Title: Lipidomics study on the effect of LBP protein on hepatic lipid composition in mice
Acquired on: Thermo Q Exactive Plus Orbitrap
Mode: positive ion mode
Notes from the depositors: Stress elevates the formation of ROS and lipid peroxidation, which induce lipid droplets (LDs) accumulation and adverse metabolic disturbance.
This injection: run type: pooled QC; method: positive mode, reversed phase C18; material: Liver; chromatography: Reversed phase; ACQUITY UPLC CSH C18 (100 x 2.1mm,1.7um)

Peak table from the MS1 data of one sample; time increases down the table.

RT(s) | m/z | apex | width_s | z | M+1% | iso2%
46 | 758.5734 | 2.9e6 | 5 | - | - | -
46 | 782.5733 | 2.1e6 | 5 | - | - | -
46 | 806.5735 | 2.1e6 | 5 | - | - | -
46 | 760.5878 | 1.9e6 | 5 | - | - | -
46 | 786.6044 | 1.3e6 | 8 | - | - | -
46 | 881.7603 | 7.6e5 | 5 | 1 | 53 | 21
46 | 879.7455 | 7.5e5 | 5 | 1 | 57 | -
46 | 904.8355 | 7.1e5 | 5 | 1 | 60 | 27
55 | 527.1606 | 1.2e7 | 6 | 1 | 22 | 5
55 | 689.2145 | 4.1e6 | 6 | 1 | 26 | 7
55 | 269.0891 | 3.4e6 | 7 | 1 | 9 | -
55 | 707.2249 | 2.2e6 | 6 | 1 | 31 | -
55 | 667.2320 | 1.5e6 | 7 | 1 | 28 | -
55 | 1031.3322 | 1.4e6 | 5 | 1 | 43 | -
55 | 869.2778 | 1.0e6 | 6 | 1 | 47 | -
55 | 1193.3858 | 8.2e5 | 6 | - | - | -
55 | 649.2223 | 5.5e5 | 7 | - | - | -
56 | 268.1051 | 1.2e7 | 5 | 1 | 11 | -
56 | 522.2053 | 8.5e6 | 9 | 1 | 22 | 6
56 | 633.1894 | 6.5e6 | 5 | 1 | 25 | -
56 | 684.2592 | 5.0e6 | 7 | 1 | 27 | 10
56 | 559.1531 | 4.4e6 | 5 | 1 | 30 | -
56 | 258.1112 | 4.3e6 | 13 | 1 | 7 | -
56 | 325.1141 | 2.8e6 | 9 | 1 | 14 | -
56 | 705.1884 | 2.4e6 | 7 | 1 | 25 | 11
56 | 501.1460 | 2.3e6 | 6 | 1 | 26 | -
56 | 795.2426 | 1.9e6 | 5 | - | - | -
56 | 342.1408 | 1.6e6 | 9 | 1 | 17 | -
56 | 487.1678 | 1.6e6 | 9 | 1 | 21 | -
56 | 505.1786 | 9.1e5 | 6 | 1 | 19 | -
56 | 630.1944 | 8.9e5 | 6 | - | - | -
56 | 364.1229 | 7.6e5 | 6 | - | - | -
56 | 468.1401 | 7.6e5 | 6 | - | - | -
56 | 792.2475 | 7.4e5 | 5 | 1 | 32 | -
56 | 450.1293 | 7.4e5 | 6 | - | - | -
56 | 323.0401 | 7.0e5 | 3 | - | - | -
56 | 652.1768 | 6.8e5 | 5 | - | - | -
56 | 537.1698 | 6.6e5 | 5 | - | - | -
56 | 690.1322 | 6.3e5 | 9 | - | - | -
56 | 504.1945 | 6.3e5 | 9 | 1 | 24 | -
56 | 512.1045 | 5.9e5 | 7 | - | - | -
56 | 811.2149 | 5.9e5 | 5 | - | - | -
56 | 674.1581 | 5.7e5 | 6 | - | - | -
56 | 668.1488 | 5.7e5 | 7 | - | - | -
56 | 233.0641 | 5.5e5 | 6 | - | - | -
56 | 814.2292 | 4.9e5 | 6 | - | - | -
56 | 300.1458 | 4.9e5 | 7 | - | - | -
56 | 846.3126 | 4.8e5 | 7 | - | - | -
56 | 723.1987 | 4.4e5 | 5 | - | - | -
56 | 636.2748 | 4.3e5 | 5 | - | - | -
57 | 543.1345 | 7.1e6 | 7 | 1 | 23 | 10
57 | 360.1513 | 5.5e6 | 7 | 1 | 12 | 3
57 | 427.1103 | 5.2e6 | 6 | - | - | -
57 | 244.0802 | 4.5e6 | 7 | 1 | 15 | -
57 | 575.1270 | 3.9e6 | 5 | - | - | -
57 | 443.0843 | 2.2e6 | 5 | - | - | -
57 | 295.0673 | 1.1e6 | 5 | - | - | -
57 | 289.0342 | 1.1e6 | 5 | - | - | -
57 | 332.0975 | 9.2e5 | 6 | - | - | -
57 | 271.0658 | 8.7e5 | 6 | - | - | -
57 | 266.0758 | 7.8e5 | 6 | - | - | -
57 | 210.1345 | 7.7e5 | 6 | - | - | -
57 | 480.2797 | 7.2e5 | 10 | 1 | 33 | -
57 | 469.0986 | 6.9e5 | 6 | - | - | -
57 | 322.0559 | 6.6e5 | 6 | - | - | -
57 | 649.1632 | 6.4e5 | 5 | - | - | -
57 | 205.0693 | 5.3e5 | 6 | - | - | -
57 | 292.2031 | 4.9e5 | 6 | - | - | -
58 | 287.0399 | 2.1e6 | 5 | - | - | -
58 | 203.0535 | 2.1e6 | 8 | - | - | -
58 | 533.3279 | 2.0e6 | 8 | 1 | 24 | -
58 | 528.0785 | 9.1e5 | 8 | - | - | -
58 | 268.0528 | 8.0e5 | 5 | - | - | -
58 | 516.3010 | 6.9e5 | 8 | - | - | -
58 | 498.2904 | 6.1e5 | 6 | 1 | 23 | -
58 | 210.1110 | 6.0e5 | 5 | - | - | -
59 | 280.0932 | 4.3e6 | 6 | 1 | 8 | -
59 | 260.0542 | 3.7e6 | 8 | 1 | 6 | 7
59 | 282.0498 | 1.8e6 | 8 | - | - | -
59 | 219.0276 | 9.5e5 | 8 | - | - | -
59 | 265.1131 | 9.4e5 | 14 | - | - | -
59 | 232.1166 | 8.3e5 | 9 | - | - | -
59 | 380.0972 | 7.0e5 | 9 | - | - | -
59 | 307.1159 | 6.1e5 | 7 | - | - | -
59 | 213.1607 | 5.8e5 | 10 | - | - | -
59 | 317.0943 | 4.7e5 | 7 | - | - | -
61 | 323.0904 | 2.2e6 | 7 | 1 | 14 | -
61 | 897.7336 | 1.4e6 | 14 | 1 | 59 | 26
61 | 895.7186 | 1.2e6 | 14 | - | - | -
61 | 321.0595 | 1.1e6 | 7 | - | - | -
61 | 312.1694 | 7.2e5 | 8 | - | - | -
61 | 201.9346 | 6.8e5 | 9 | - | - | -
61 | 210.0900 | 6.0e5 | 8 | - | - | -
62 | 212.9585 | 1.4e6 | 8 | - | - | -
62 | 270.1477 | 9.2e5 | 8 | - | - | -
62 | 402.1808 | 6.9e5 | 9 | - | - | -
62 | 228.9535 | 4.6e5 | 11 | - | - | -
62 | 366.2056 | 4.5e5 | 15 | - | - | -
62 | 423.0922 | 4.3e5 | 9 | - | - | -
64 | 218.2125 | 3.1e6 | 10 | 1 | 15 | -
